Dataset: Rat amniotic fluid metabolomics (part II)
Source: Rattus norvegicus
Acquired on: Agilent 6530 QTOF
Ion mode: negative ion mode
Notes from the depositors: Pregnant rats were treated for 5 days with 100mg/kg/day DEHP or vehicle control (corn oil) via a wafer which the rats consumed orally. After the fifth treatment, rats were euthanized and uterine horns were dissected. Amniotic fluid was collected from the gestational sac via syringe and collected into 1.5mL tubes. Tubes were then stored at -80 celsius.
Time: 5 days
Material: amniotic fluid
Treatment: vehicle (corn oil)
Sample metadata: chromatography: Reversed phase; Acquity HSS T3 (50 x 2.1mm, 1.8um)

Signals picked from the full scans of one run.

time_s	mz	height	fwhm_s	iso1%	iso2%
561	239.903	9.0e2	23	-	-
562	266.153	9.9e2	3	-	-
564	207.051	8.8e2	26	-	-
565	345.134	1.4e3	8	29	-
571	347.149	9.8e2	7	-	-
572	417.120	2.1e3	6	20	-
574	170.943	9.6e2	45	-	-
575	197.022	1.0e3	23	-	-
577	256.954	1.0e3	41	-	-
581	239.903	1.0e3	3	-	-
581	235.925	1.1e3	34	-	-
585	207.837	8.9e2	20	-	-
586	197.021	9.4e2	9	-	-
589	230.955	9.5e2	55	-	-
590	238.931	1.1e3	81	-	-
591	136.863	9.3e2	22	-	-
592	161.045	1.1e3	55	-	-
594	113.988	1.0e3	18	-	-
594	304.914	1.9e3	94	-	-
597	325.176	1.2e3	5	-	-
597	335.207	9.3e2	4	-	-
598	300.903	1.0e3	31	-	-
599	497.335	9.0e2	5	-	-
599	178.975	2.0e3	181	-	-
599	175.959	1.0e3	23	-	-
606	145.087	1.4e3	6	-	-
608	140.986	4.5e3	637	-	-
609	355.168	1.0e3	5	-	-
611	230.956	1.2e3	35	-	-
615	130.962	1.4e3	40	-	-
619	197.023	8.9e2	32	-	-
623	146.937	9.7e2	9	-	-
624	261.134	1.3e3	4	-	-
624	868.392	1.2e3	5	93	-
624	136.863	9.9e2	39	-	-
625	238.073	1.1e3	4	-	-
625	230.954	1.0e3	13	-	-
626	235.925	1.4e3	61	-	-
627	304.914	2.0e3	79	-	-
629	239.903	9.3e2	23	-	-
630	238.932	9.4e2	8	-	-
631	372.901	1.0e3	50	-	-
631	265.852	9.3e2	14	-	-
633	146.938	9.2e2	5	-	-
634	255.822	9.2e2	20	-	-
635	255.065	1.3e3	6	-	-
636	197.023	8.9e2	30	-	-
637	300.902	1.1e3	16	-	-
640	317.114	1.9e3	6	-	-
645	363.182	1.4e3	5	-	-
647	209.078	1.6e3	6	-	-
647	230.953	1.1e3	4	-	-
647	256.954	1.1e3	100	-	-
649	372.903	1.0e3	9	-	-
655	372.900	9.6e2	25	-	-
658	353.152	9.1e2	4	-	-
659	219.848	9.0e2	12	-	-
659	230.954	1.1e3	18	-	-
660	300.902	1.0e3	26	-	-
661	219.845	1.1e3	8	-	-
663	175.962	1.0e3	8	-	-
664	257.820	9.9e2	28	-	-
664	197.022	9.4e2	15	-	-
665	301.069	9.0e2	5	-	-
665	317.114	1.6e3	5	-	-
666	171.102	3.7e3	8	13	-
667	232.915	2.0e3	176	-	-
667	265.851	9.6e2	25	-	-
667	368.889	9.6e2	37	-	-
672	230.956	9.4e2	12	-	-
672	190.928	1.6e3	92	-	-
673	110.976	1.2e3	45	-	-
675	258.089	1.1e3	4	-	-
676	238.931	9.0e2	53	-	-
680	372.901	8.9e2	13	-	-
681	152.978	9.7e2	20	-	-
681	255.822	1.1e3	80	-	-
683	265.852	9.2e2	12	-	-
684	130.958	1.4e3	9	-	-
684	152.980	1.0e3	6	-	-
687	257.819	9.5e2	29	-	-
687	136.862	1.2e3	11	-	-
687	230.955	1.0e3	49	-	-
689	239.903	9.9e2	66	-	-
690	235.925	1.3e3	55	-	-
691	306.925	9.0e2	30	-	-
692	600.389	4.2e3	5	31	32
694	221.842	9.9e2	14	-	-
695	213.081	1.5e3	6	-	-
696	178.051	1.4e3	6	-	-
696	130.960	1.3e3	5	-	-
696	161.045	1.0e3	30	-	-
696	179.054	9.6e2	18	-	-
701	254.052	1.2e3	6	-	-
702	956.975	9.0e2	127	-	-
703	159.102	2.2e3	5	-	-
703	215.032	8.9e2	36	-	-
705	146.937	1.2e3	57	-	-
705	265.851	1.1e3	36	-	-
706	300.902	1.2e3	40	-	-
707	144.924	9.0e2	36	-	-
709	134.866	2.3e3	369	-	-
710	130.955	1.7e3	24	-	-
712	255.113	1.4e3	4	-	-
713	381.108	1.8e3	5	-	-
714	152.979	1.1e3	74	-	-
716	347.150	3.1e3	6	29	-
716	219.847	9.7e2	55	-	-
717	361.167	9.2e2	3	-	-
720	178.972	1.4e3	4	-	-
720	215.869	1.0e3	90	-	-
721	173.117	1.1e3	12	-	-
726	205.839	1.3e3	83	-	-
726	170.943	1.0e3	76	-	-
727	378.917	1.4e3	209	-	-
729	255.114	1.6e3	8	-	-
731	331.130	2.3e3	6	24	-
731	178.975	1.8e3	15	-	-
731	130.955	1.7e3	16	-	-
736	161.045	9.0e2	55	-	-
737	238.931	9.2e2	39	-	-
738	372.901	1.1e3	61	-	-
738	214.144	8.9e2	5	-	-
738	178.972	1.6e3	8	-	-
738	171.102	1.1e3	6	-	-
738	146.937	1.1e3	23	-	-
740	205.841	9.5e2	8	-	-
741	267.848	8.9e2	67	-	-
742	207.836	1.3e3	96	-	-
742	175.959	1.2e3	137	-	-
745	146.935	9.8e2	11	-	-
745	232.915	1.9e3	72	-	-
746	304.914	2.1e3	95	-	-
747	255.822	1.2e3	22	-	-
747	145.930	1.2e3	96	-	-
748	248.961	2.1e3	207	-	-
749	130.957	1.7e3	4	-	-
750	230.956	1.2e3	19	-	-
750	136.862	1.0e3	17	-	-
751	205.839	1.2e3	18	-	-
754	219.846	1.1e3	34	-	-
754	267.848	9.2e2	36	-	-
754	217.865	9.9e2	62	-	-
755	301.118	2.6e3	5	19	-
757	130.953	1.8e3	27	-	-
757	378.918	1.2e3	22	-	-
757	255.822	1.1e3	13	-	-
759	205.840	1.2e3	3	-	-
759	190.928	1.9e3	86	-	-
762	235.927	1.2e3	5	-	-
762	238.930	9.5e2	45	-	-
764	144.924	1.0e3	35	-	-
765	207.931	1.7e3	122	-	-
765	372.901	1.1e3	34	-	-
765	219.847	1.2e3	7	-	-
766	713.475	1.1e3	5	-	-
766	239.128	1.0e3	10	-	-
767	221.844	9.0e2	32	-	-
769	173.118	2.7e3	7	-	-
769	130.953	1.9e3	10	-	-
769	315.175	9.3e2	4	-	-
770	178.974	1.7e3	19	-	-
772	152.979	1.1e3	67	-	-
772	224.063	1.2e3	5	-	-
772	256.074	1.1e3	7	-	-
773	256.954	9.1e2	14	-	-
774	219.846	1.0e3	7	-	-
775	360.239	2.7e3	6	-	-
776	144.924	1.2e3	17	-	-
780	331.153	1.3e3	3	31	-
780	201.113	9.8e2	5	-	-
780	255.822	1.1e3	39	-	-
781	269.046	1.8e3	6	-	-
781	178.974	1.6e3	14	-	-
782	219.849	1.1e3	12	-	-
782	313.119	3.6e3	5	19	-
783	265.851	1.3e3	62	-	-
783	299.103	1.2e3	19	-	-
784	372.900	1.1e3	16	-	-
785	215.868	1.2e3	67	-	-
786	232.916	1.6e3	14	-	-
786	255.233	9.8e2	7	-	-
787	130.952	2.1e3	18	-	-
787	221.842	9.2e2	7	-	-
787	146.937	1.3e3	43	-	-
787	170.870	9.0e2	48	-	-
788	300.903	1.2e3	137	-	-
788	145.930	1.0e3	24	-	-
790	190.932	1.6e3	6	-	-
790	224.062	1.0e3	17	-	-
790	209.112	9.6e2	5	-	-
792	267.846	8.9e2	13	-	-
793	231.932	9.7e2	18	-	-
794	256.951	1.1e3	16	-	-
795	224.061	1.1e3	11	-	-
795	146.941	1.0e3	9	-	-
796	188.950	1.1e3	15	-	-
798	368.889	9.0e2	42	-	-
800	372.901	1.3e3	128	-	-
801	238.930	9.3e2	28	-	-
802	223.097	3.5e3	8	-	-
802	240.918	9.8e2	5	-	-
807	313.119	3.7e3	6	22	-
807	967.004	2.9e3	36	21	-
807	957.970	2.1e3	25	21	-
807	224.063	1.4e3	18	-	-
807	120.038	1.0e3	10	-	-
809	378.918	1.3e3	107	-	-
811	345.145	2.8e3	6	26	-
811	178.974	1.6e3	28	-	-
812	381.123	3.4e3	5	-	-
812	383.121	1.5e3	5	-	-
814	185.117	9.2e2	6	-	-
815	185.119	8.9e2	5	-	-
815	256.954	1.0e3	21	-	-
818	130.950	2.9e3	50	-	-
818	232.915	1.9e3	28	-	-
818	145.931	9.8e2	18	-	-
819	271.108	8.9e2	5	-	-
819	219.847	1.3e3	47	-	-
820	221.844	1.2e3	23	-	-
820	238.931	1.2e3	11	-	-
820	316.946	9.2e2	52	-	-
821	239.903	1.1e3	37	-	-
822	267.848	9.2e2	17	-	-
823	146.939	1.3e3	11	-	-
823	217.865	9.8e2	14	-	-
829	235.925	1.7e3	171	-	-
829	221.843	9.4e2	7	-	-
831	265.853	1.1e3	6	-	-
831	207.931	1.8e3	218	-	-
831	255.824	9.4e2	4	-	-
836	248.961	2.0e3	113	-	-
836	265.851	1.4e3	86	-	-
837	221.842	9.6e2	9	-	-
838	215.869	1.5e3	52	-	-
838	381.122	3.4e3	5	28	35
838	345.146	2.6e3	5	29	-
840	178.974	1.8e3	43	-	-
841	152.979	1.0e3	19	-	-
841	170.870	9.2e2	39	-	-
842	314.122	1.2e3	7	-	-
843	957.968	9.7e2	6	-	-
844	349.097	8.8e2	4	-	-
846	265.850	1.3e3	5	-	-
847	233.083	1.1e3	5	-	-
848	221.842	9.2e2	6	-	-
848	217.866	9.1e2	14	-	-
852	136.863	9.0e2	8	-	-
852	228.161	1.3e3	5	-	-
853	389.197	3.5e3	5	22	-
853	110.976	1.4e3	113	-	-
853	233.863	9.2e2	9	-	-
854	379.168	4.6e3	5	24	37
854	251.128	1.3e3	4	-	-
855	267.029	1.4e3	5	-	-
855	145.930	1.3e3	48	-	-
858	300.903	1.2e3	41	-	-
858	173.118	8.9e2	6	-	-
858	440.888	9.1e2	89	-	-
858	136.865	8.8e2	3	-	-
860	219.847	1.6e3	32	-	-
860	224.060	1.2e3	3	-	-
863	178.976	1.7e3	5	-	-
863	187.133	1.0e3	48	-	-
866	347.186	1.6e3	5	26	-
868	314.124	1.0e3	5	-	-
869	349.096	1.2e3	4	-	-
869	313.119	3.5e3	5	-	-
869	267.848	1.3e3	47	-	-
870	957.971	9.0e2	27	-	-
870	280.168	3.6e3	6	-	-
870	221.843	1.2e3	40	-	-
870	290.197	9.7e2	6	-	-
870	256.953	9.2e2	38	-	-
871	258.170	1.9e3	7	20	-
871	282.166	1.4e3	6	-	-
872	329.190	3.0e3	5	21	-
872	230.955	1.2e3	87	-	-
872	173.927	9.2e2	39	-	-
873	115.040	2.5e3	5	-	-
873	361.127	1.7e3	4	-	-
874	215.869	1.5e3	68	-	-
874	239.903	1.1e3	45	-	-
875	257.819	1.5e3	149	-	-
875	235.926	1.4e3	8	-	-
875	207.838	1.4e3	4	-	-
875	238.931	9.8e2	41	-	-
878	225.149	2.8e3	6	20	-
878	146.937	1.2e3	51	-	-
879	190.928	2.0e3	492	-	-
880	224.062	1.5e3	32	-	-
880	225.064	1.1e3	2	-	-
881	267.848	1.2e3	41	-	-
881	113.081	8.8e2	255	-	-
882	235.923	1.5e3	6	-	-
884	207.835	1.4e3	4	-	-
884	173.926	1.0e3	17	-	-
884	341.115	9.8e2	4	-	-
886	136.863	9.0e2	16	-	-
889	207.934	1.5e3	6	-	-
893	134.865	1.8e3	8	-	-
893	254.147	1.6e3	11	-	-
893	336.206	1.5e3	7	-	-
893	294.887	9.3e2	6	-	-
894	300.902	1.2e3	16	-	-
894	368.890	9.0e2	45	-	-
894	225.063	9.1e2	18	-	-
895	215.129	1.3e3	6	-	-
898	235.925	1.4e3	29	-	-
899	136.862	1.1e3	3	-	-
900	219.847	1.6e3	66	-	-
901	178.974	1.5e3	59	-	-
903	345.171	4.6e3	5	30	-
903	230.954	9.3e2	6	-	-
905	134.869	2.0e3	14	-	-
905	300.904	9.3e2	4	-	-
906	187.133	1.2e3	15	-	-
907	289.106	2.4e3	6	-	-
907	134.890	1.2e3	5	-	-
907	351.078	9.7e2	4	-	-
907	300.902	1.0e3	21	-	-
907	357.094	9.8e2	6	-	-
911	221.842	9.1e2	12	-	-
912	225.067	1.1e3	13	-	-
913	230.956	1.1e3	21	-	-
914	267.848	1.0e3	4	-	-
914	234.909	9.3e2	10	-	-
915	134.865	1.9e3	16	-	-
915	178.969	1.3e3	6	-	-
915	306.925	9.8e2	10	-	-
915	233.865	9.1e2	14	-	-
916	238.077	1.1e3	16	-	-
917	199.134	1.8e3	6	-	-
917	152.979	1.2e3	67	-	-
918	221.844	1.1e3	14	-	-
919	134.867	2.3e3	11	-	-
919	279.869	9.6e2	4	-	-
921	146.937	1.4e3	45	-	-
921	207.102	1.4e3	9	-	-
921	277.144	1.9e3	6	21	-
922	251.094	4.5e3	12	22	-
922	178.970	1.2e3	3	-	-
922	329.139	1.3e3	5	-	-
923	372.900	1.1e3	12	-	-
923	225.065	1.0e3	18	-	-
928	381.184	4.2e3	6	25	41
928	512.268	2.0e3	10	-	-
928	173.926	1.1e3	49	-	-
928	146.935	1.0e3	5	-	-
929	215.869	1.5e3	16	-	-
929	173.118	9.2e2	11	-	-
932	267.848	1.4e3	90	-	-
932	235.924	1.3e3	35	-	-
933	249.112	2.2e3	6	-	-
935	300.905	1.0e3	7	-	-
935	219.848	1.4e3	10	-	-
936	224.062	1.9e3	64	-	-
936	230.953	1.1e3	4	-	-
936	134.866	2.0e3	15	-	-
936	221.844	1.2e3	14	-	-
936	129.973	9.1e2	16	-	-
937	248.961	2.2e3	490	-	-
937	146.935	1.2e3	7	-	-
937	136.862	8.9e2	15	-	-
938	327.135	9.8e2	4	-	-
938	335.102	9.6e2	6	-	-
940	440.888	9.3e2	28	-	-
940	146.940	1.0e3	4	-	-
941	221.846	1.1e3	3	-	-
942	154.973	1.0e3	6	-	-
943	238.078	8.9e2	23	-	-
944	152.978	1.3e3	40	-	-
944	131.945	9.3e2	42	-	-
944	163.897	1.1e3	59	-	-
944	316.947	1.1e3	24	-	-
945	178.974	1.7e3	12	-	-
945	515.287	1.5e3	14	-	-
946	233.862	1.1e3	26	-	-
946	238.930	1.1e3	22	-	-
947	134.865	2.0e3	28	-	-
947	235.925	1.3e3	30	-	-
947	300.903	1.1e3	18	-	-
949	136.862	8.9e2	33	-	-
951	310.163	3.0e3	5	-	-
951	278.152	1.7e3	5	-	-
951	300.134	1.1e3	5	-	-
952	221.843	1.1e3	60	-	-
952	331.156	3.3e3	5	25	-
953	146.937	1.1e3	16	-	-
953	512.269	3.4e3	12	34	-
954	134.890	1.4e3	43	-	-
955	294.885	8.8e2	34	-	-
955	178.970	1.4e3	6	-	-
956	131.945	9.9e2	17	-	-
956	233.861	9.4e2	11	-	-
957	253.143	1.1e3	5	-	-
958	238.076	1.0e3	16	-	-
958	223.132	9.3e2	6	-	-
960	173.925	9.3e2	9	-	-
